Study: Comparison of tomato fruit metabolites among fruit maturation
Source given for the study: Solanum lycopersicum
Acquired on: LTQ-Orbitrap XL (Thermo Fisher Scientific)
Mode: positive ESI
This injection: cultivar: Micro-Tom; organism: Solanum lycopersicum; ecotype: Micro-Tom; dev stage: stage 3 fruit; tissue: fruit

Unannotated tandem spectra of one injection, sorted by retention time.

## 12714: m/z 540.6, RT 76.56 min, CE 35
large [> 25 %]	534.6
medium [5–25 %]	326.8	522.8

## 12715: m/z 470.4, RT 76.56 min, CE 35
large [> 25 %]	269.9
medium [5–25 %]	297.9	452.1

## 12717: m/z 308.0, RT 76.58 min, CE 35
large [> 25 %]	146.0	172.0	280.9	289.8	296.3	306.1
medium [5–25 %]	162.9	262.0	272.0

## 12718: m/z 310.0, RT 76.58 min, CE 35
large [> 25 %]	309.6
small [≤ 5 %]	117.9	235.1	245.8	251.0	252.0	259.8	264.2	268.8	281.7	283.7	289.1	291.0	291.9	304.0

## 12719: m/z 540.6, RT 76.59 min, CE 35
large [> 25 %]	534.7
medium [5–25 %]	326.9	522.7

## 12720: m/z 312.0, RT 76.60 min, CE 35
large [> 25 %]	311.6
small [≤ 5 %]	134.0	137.9	214.0	222.9	249.9	251.7	265.9	283.8	291.9	293.7	295.0	303.1

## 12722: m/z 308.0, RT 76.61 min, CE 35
large [> 25 %]	226.8	263.8	266.8	279.8	289.9	290.7
medium [5–25 %]	178.8	181.0	248.9	280.9	302.9

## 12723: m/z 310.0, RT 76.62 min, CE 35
large [> 25 %]	137.0	151.9	180.0	203.8	221.8	251.8	268.7	281.8	289.1	290.8	293.0
medium [5–25 %]	273.8

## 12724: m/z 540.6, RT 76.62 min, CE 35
large [> 25 %]	534.7
medium [5–25 %]	326.8	522.9

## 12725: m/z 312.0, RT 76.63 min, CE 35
large [> 25 %]	311.6
small [≤ 5 %]	147.9	251.7	253.8	260.1	266.1	270.9	283.9	291.3	293.8	294.8

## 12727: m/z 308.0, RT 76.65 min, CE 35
large [> 25 %]	307.6
small [≤ 5 %]	170.0	239.2	262.0	263.1	267.0	279.9	280.9	287.1	287.8	298.8

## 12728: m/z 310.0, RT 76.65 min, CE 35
large [> 25 %]	309.6
small [≤ 5 %]	195.9	236.1	263.9	268.8	281.7	289.1	290.0	292.2	292.8	300.0
